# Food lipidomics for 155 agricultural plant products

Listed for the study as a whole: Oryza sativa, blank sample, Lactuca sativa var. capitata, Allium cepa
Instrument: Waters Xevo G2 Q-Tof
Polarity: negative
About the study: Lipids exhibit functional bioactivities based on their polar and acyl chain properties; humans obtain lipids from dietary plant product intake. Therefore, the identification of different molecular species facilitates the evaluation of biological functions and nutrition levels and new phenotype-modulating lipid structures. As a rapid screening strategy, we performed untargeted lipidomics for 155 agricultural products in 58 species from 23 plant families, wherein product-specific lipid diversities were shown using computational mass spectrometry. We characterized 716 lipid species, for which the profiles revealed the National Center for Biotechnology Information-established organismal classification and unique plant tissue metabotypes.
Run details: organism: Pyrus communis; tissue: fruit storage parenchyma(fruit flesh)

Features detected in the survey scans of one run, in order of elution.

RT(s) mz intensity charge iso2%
383 698.476 1.6e2 - -
383 199.810 3.5e2 - -
383 195.812 3.4e2 - -
383 115.922 2.0e2 - -
383 146.882 1.9e2 - -
383 672.456 1.3e2 - -
383 758.466 1.2e2 - -
384 197.804 3.2e2 - -
384 116.928 2.0e2 - -
384 1055.788 1.9e2 - -
384 102.938 1.9e2 - -
384 1068.772 2.0e2 - -
384 754.404 1.1e2 - -
384 693.448 3.9e2 - -
384 221.843 2.7e2 - -
384 137.038 1.3e2 - -
385 320.718 4.9e2 - -
385 673.487 1.7e2 - -
385 697.474 4.5e2 1 -
385 670.456 2.9e2 - -
385 134.037 2.0e2 - -
385 318.725 1.7e2 - -
385 195.811 3.6e2 - -
386 299.201 4.2e2 - -
386 754.429 1.2e2 - -
386 696.470 3.7e2 - -
386 159.974 1.8e2 - -
386 255.827 4.3e2 - -
386 692.444 4.2e2 - -
386 322.718 4.4e2 - -
386 1090.716 1.8e2 - -
387 146.970 1.2e2 - -
387 257.814 2.0e2 - -
387 699.501 1.8e2 - -
387 144.884 3.1e2 - -
387 1007.770 3.0e2 - -
387 102.936 1.2e2 - -
387 130.040 1.2e2 - -
388 299.207 4.3e2 - -
388 219.846 3.8e2 - -
388 121.035 1.7e2 - -
388 142.882 3.5e2 - -
389 144.925 3.1e2 - -
389 693.458 3.4e2 - -
389 133.015 3.3e2 - -
389 1443.960 2.1e2 - -
389 101.936 1.4e2 - -
390 136.049 2.8e2 - -
390 320.711 2.0e2 - -
390 200.857 1.8e2 - -
390 197.810 3.6e2 - -
390 1444.936 2.9e2 1 -
390 221.846 2.4e2 - -
390 320.716 3.5e2 - -
390 1094.767 1.7e2 - -
391 106.043 2.8e2 - -
391 758.453 1.7e2 - -
391 928.698 1.7e2 - -
392 187.942 1.6e2 - -
392 144.881 2.9e2 - -
392 1443.942 2.4e2 - -
392 672.483 1.2e2 - -
393 855.668 2.3e2 - -
393 115.004 1.6e2 - -
393 324.715 2.6e2 - -
393 157.931 1.1e2 - -
393 670.449 4.5e2 - -
393 144.884 3.4e2 - -
393 1444.961 3.0e2 - -
393 101.933 2.2e2 - -
393 148.050 2.0e2 - -
393 692.433 2.5e2 - -
393 136.052 1.8e2 - -
393 199.808 1.3e2 - -
394 138.021 1.6e2 - -
394 133.016 3.6e2 - -
394 545.501 3.5e2 - -
394 854.674 3.1e2 - -
394 134.035 2.0e2 - -
395 671.466 4.4e2 - -
395 180.861 1.8e2 - -
395 1443.934 2.3e2 1 -
395 187.945 1.8e2 - -
395 167.876 1.5e2 - -
396 125.039 1.4e2 - -
396 1059.799 3.4e2 - -
396 144.878 2.5e2 - -
396 197.806 2.3e2 - -
396 754.430 2.7e2 - -
396 142.880 2.9e2 - -
396 136.895 1.4e2 - -
397 123.055 1.7e2 - -
397 161.910 1.4e2 - -
398 697.478 3.8e2 - -
398 1059.816 1.8e2 - -
398 299.204 4.2e2 - -
398 694.459 2.5e2 - -
398 195.810 2.2e2 - -
398 144.921 1.7e2 - -
399 322.717 4.0e2 - -
399 133.015 5.1e2 - -
399 219.846 3.5e2 - -
399 146.966 3.5e2 - -
399 182.838 2.5e2 - -
399 694.445 2.6e2 - -
399 130.043 2.0e2 - -
399 146.877 1.7e2 - -
399 324.721 1.7e2 - -
400 106.042 2.1e2 - -
400 320.720 3.2e2 - -
400 199.810 1.8e2 - -
401 699.479 2.4e2 - -
401 1008.789 3.7e2 1 -
401 697.486 2.8e2 - -
401 106.044 1.9e2 - -
401 754.430 1.9e2 - -
402 197.809 3.4e2 - -
402 1057.820 2.4e2 - -
402 102.935 1.5e2 - -
402 286.753 1.3e2 - -
402 696.472 4.8e2 - -
403 115.001 3.1e2 - -
403 134.895 2.2e2 - -
403 671.467 4.6e2 - -
403 136.053 2.8e2 - -
404 101.933 3.5e2 - -
404 182.838 1.6e2 - -
404 320.718 3.1e2 - -
404 197.812 2.1e2 - -
404 144.884 4.2e2 - -
404 195.812 4.0e2 - -
404 791.422 1.3e2 - -
405 696.474 3.5e2 - -
405 134.892 1.9e2 - -
405 139.009 1.7e2 - -
405 121.039 2.0e2 - -
405 199.804 1.7e2 - -
405 698.493 1.4e2 - -
405 1007.758 4.4e2 - -
405 146.969 3.6e2 - -
405 137.035 1.2e2 - -
405 116.930 1.2e2 - -
406 115.005 3.1e2 - -
406 756.435 1.3e2 - -
406 146.963 3.6e2 - -
406 255.820 2.8e2 - -
406 200.861 2.0e2 - -
406 221.847 1.8e2 - -
407 670.448 2.7e2 - -
407 134.038 2.2e2 - -
407 144.059 2.2e2 - -
407 671.458 5.1e2 - -
407 299.203 4.1e2 - -
407 144.883 3.3e2 - -
407 692.442 2.2e2 - -
407 197.808 2.5e2 - -
407 159.978 1.4e2 - -
408 107.025 2.7e2 - -
408 1446.946 3.2e2 - -
408 195.814 3.1e2 - -
408 101.935 3.4e2 - -
408 1035.809 2.5e2 - -
409 1445.950 3.2e2 - -
409 121.042 1.8e2 - -
409 160.893 1.4e2 - -
409 199.808 1.1e2 - -
409 670.455 2.9e2 - -
409 133.014 4.2e2 - -
410 115.005 1.8e2 - -
410 694.452 1.4e2 - -
410 197.808 3.0e2 - -
410 320.718 4.9e2 - -
410 696.461 3.5e2 - -
410 138.023 1.2e2 - -
410 182.832 2.1e2 - -
410 1446.932 1.4e2 - -
411 1059.793 3.4e2 - -
411 159.977 3.1e2 - -
411 758.456 1.2e2 - -
411 134.035 2.0e2 - -
411 221.841 2.3e2 - -
411 144.925 1.4e2 - -
412 146.967 3.4e2 - -
412 1033.810 1.1e2 - -
412 195.812 3.2e2 - -
412 692.436 2.1e2 - -
412 754.420 1.7e2 - -
412 101.938 1.5e2 - -
412 162.892 1.4e2 - -
413 159.982 2.0e2 - -
413 732.446 1.3e2 - -
413 671.462 4.2e2 1 -
413 219.849 3.0e2 - -
413 694.475 1.7e2 - -
413 1061.816 1.3e2 - -
414 144.883 3.7e2 - -
414 261.892 2.8e2 - -
414 134.895 2.6e2 - -
414 169.878 1.7e2 - -
414 127.054 1.3e2 - -
415 142.879 4.9e2 - -
415 146.965 3.8e2 - -
415 119.024 2.3e2 - -
415 694.444 1.5e2 - -
415 124.052 2.7e2 - -
416 195.817 3.9e2 - -
416 698.493 2.0e2 - -
416 121.045 1.7e2 - -
416 671.478 3.7e2 - -
416 130.042 2.0e2 - -
416 1447.972 1.6e2 - -
417 133.014 3.8e2 - -
417 299.206 3.7e2 - -
417 754.413 1.2e2 - -
417 737.440 1.5e2 - -
417 148.052 4.5e2 - -
417 142.886 3.7e2 - -
417 693.445 3.0e2 - -
417 124.044 2.9e2 - -
417 691.431 4.4e2 - -
417 324.710 3.1e2 - -
418 1447.951 4.2e2 - -
418 197.810 3.5e2 - -
418 673.485 1.4e2 - -
418 299.199 2.7e2 - -
418 146.877 2.4e2 - -
418 219.842 2.1e2 - -
418 200.859 2.0e2 - -
419 119.027 1.5e2 - -
419 142.044 1.2e2 - -
419 1447.972 5.0e2 - -
419 197.806 5.1e2 - -
419 691.446 4.3e2 - -
419 318.724 3.0e2 - -
419 754.417 1.4e2 - -
419 187.945 1.4e2 - -
420 195.813 2.5e2 - -
420 780.442 1.4e2 - -
420 1447.954 4.4e2 - -
420 133.017 4.1e2 - -
420 732.452 2.5e2 - -
421 144.927 2.9e2 - -
421 320.713 2.7e2 - -
421 195.817 1.6e2 - -
421 123.055 2.2e2 - -
421 107.029 2.0e2 - -
421 106.041 1.2e2 - -
421 257.820 3.1e2 - -
421 115.004 1.8e2 - -
421 672.463 1.8e2 - -
422 144.881 4.1e2 - -
422 1448.951 3.0e2 - -
422 698.483 1.5e2 - -
422 142.882 3.6e2 - -
422 255.821 1.8e2 - -
422 432.622 1.6e2 - -
422 181.939 1.4e2 - -
423 121.040 2.8e2 - -
423 258.909 1.2e2 - -
423 174.955 1.2e2 - -
423 123.058 1.4e2 - -
423 732.424 2.1e2 - -
424 133.014 3.2e2 - -
424 671.467 4.6e2 - -
424 199.802 1.6e2 - -
424 219.846 2.6e2 - -
424 159.974 2.8e2 - -
424 697.474 2.7e2 - -
425 102.934 1.3e2 - -
425 137.037 1.2e2 - -
425 672.482 3.5e2 - -
425 324.713 3.0e2 - -
425 693.450 2.6e2 - -
425 142.880 2.4e2 - -
425 148.052 1.5e2 - -
426 691.429 4.9e2 - -
426 696.465 3.5e2 - -
426 1035.798 2.8e2 - -
426 107.026 1.3e2 - -
426 133.008 2.9e2 - -
426 146.972 2.5e2 - -
426 115.003 2.2e2 - -
426 162.841 1.7e2 - -
427 299.203 4.5e2 - -
427 130.045 1.5e2 - -
427 146.039 1.4e2 - -
427 693.441 3.2e2 - -
427 197.809 2.3e2 - -
427 144.883 4.9e2 - -
427 573.519 2.6e2 - -
427 732.453 1.9e2 - -
428 133.018 3.6e2 - -
428 243.952 2.1e2 - -
428 106.044 1.9e2 - -
428 324.719 1.8e2 - -
428 177.913 1.2e2 - -
428 201.959 1.2e2 - -
428 124.052 1.2e2 - -
428 697.482 3.7e2 - -
428 1448.968 1.9e2 - -
429 134.895 2.9e2 - -
429 157.051 1.7e2 - -
429 673.475 2.0e2 - -
429 1062.819 1.5e2 - -
429 696.473 3.1e2 - -
429 671.457 4.9e2 - -
429 320.722 3.4e2 - -
429 121.039 1.9e2 - -
430 133.013 2.3e2 - -
430 1061.822 2.2e2 - -
430 200.859 1.6e2 - -
430 145.052 1.6e2 - -
430 136.052 1.6e2 - -
430 671.470 3.6e2 - -
430 159.976 3.0e2 - -
431 322.714 4.4e2 - -
431 324.726 1.9e2 - -
431 159.892 2.1e2 - -
431 185.050 1.8e2 - -
431 299.198 2.4e2 - -
431 121.033 1.8e2 - -
431 754.407 1.5e2 - -
431 101.936 2.2e2 - -
432 133.018 3.1e2 - -
432 255.825 1.7e2 - -
432 282.919 1.5e2 - -
432 197.808 2.9e2 - -
433 142.881 4.2e2 - -
433 181.938 1.4e2 - -
433 162.891 1.2e2 - -
433 698.481 1.8e2 - -
433 144.885 1.7e2 - -
434 671.456 4.5e2 - -
434 195.813 3.3e2 - -
435 106.044 2.2e2 - -
435 115.003 2.4e2 - -
435 144.923 1.9e2 - -
435 261.899 1.2e2 - -
435 109.041 5.2e2 - -
436 320.712 3.8e2 - -
436 144.879 3.0e2 - -
436 243.902 1.4e2 - -
436 322.712 3.6e2 - -
436 119.024 1.2e2 - -
437 159.984 4.1e2 - -
437 136.047 1.3e2 - -
437 133.018 3.3e2 - -
437 197.806 3.2e2 - -
437 692.435 3.4e2 - -
437 754.428 2.3e2 - -
437 124.053 1.8e2 - -
438 148.055 2.7e2 - -
438 134.042 1.4e2 - -
438 693.443 2.2e2 - -
438 697.473 3.9e2 - -
438 200.856 2.9e2 - -
438 673.480 1.9e2 - -
438 136.051 1.5e2 - -
438 137.009 1.5e2 - -
439 121.039 2.0e2 - -
439 106.044 2.9e2 - -
439 221.847 2.8e2 - -
439 255.828 1.7e2 - -
439 123.053 1.6e2 - -
439 695.465 5.0e2 - -
440 670.449 3.7e2 - -
440 134.896 3.0e2 - -
440 134.037 1.8e2 - -
440 146.881 1.2e2 - -
440 115.008 1.3e2 - -
440 1450.979 1.2e2 - -
441 106.038 3.9e2 - -
441 141.023 1.8e2 - -
441 299.200 4.8e2 - -
441 758.450 2.7e2 - -
441 138.020 1.6e2 - -
441 146.966 1.5e2 - -
441 144.883 4.8e2 - -
441 671.466 4.3e2 - -
441 115.001 2.2e2 - -
441 137.034 1.5e2 - -
442 200.861 4.2e2 - -
442 692.430 1.9e2 - -
442 139.004 1.6e2 - -
442 322.719 3.5e2 - -
442 159.970 1.6e2 - -
442 670.453 2.5e2 - -
443 197.809 3.3e2 - -
443 123.058 1.3e2 - -
443 107.029 1.3e2 - -
443 144.878 3.0e2 - -
443 133.014 3.4e2 - -
443 101.935 1.6e2 - -
444 693.451 4.7e2 - -
444 136.049 1.3e2 - -
444 195.814 3.5e2 - -
444 286.757 1.2e2 - -
444 696.459 3.4e2 - -
444 187.943 2.3e2 - -
445 118.929 3.1e2 - -
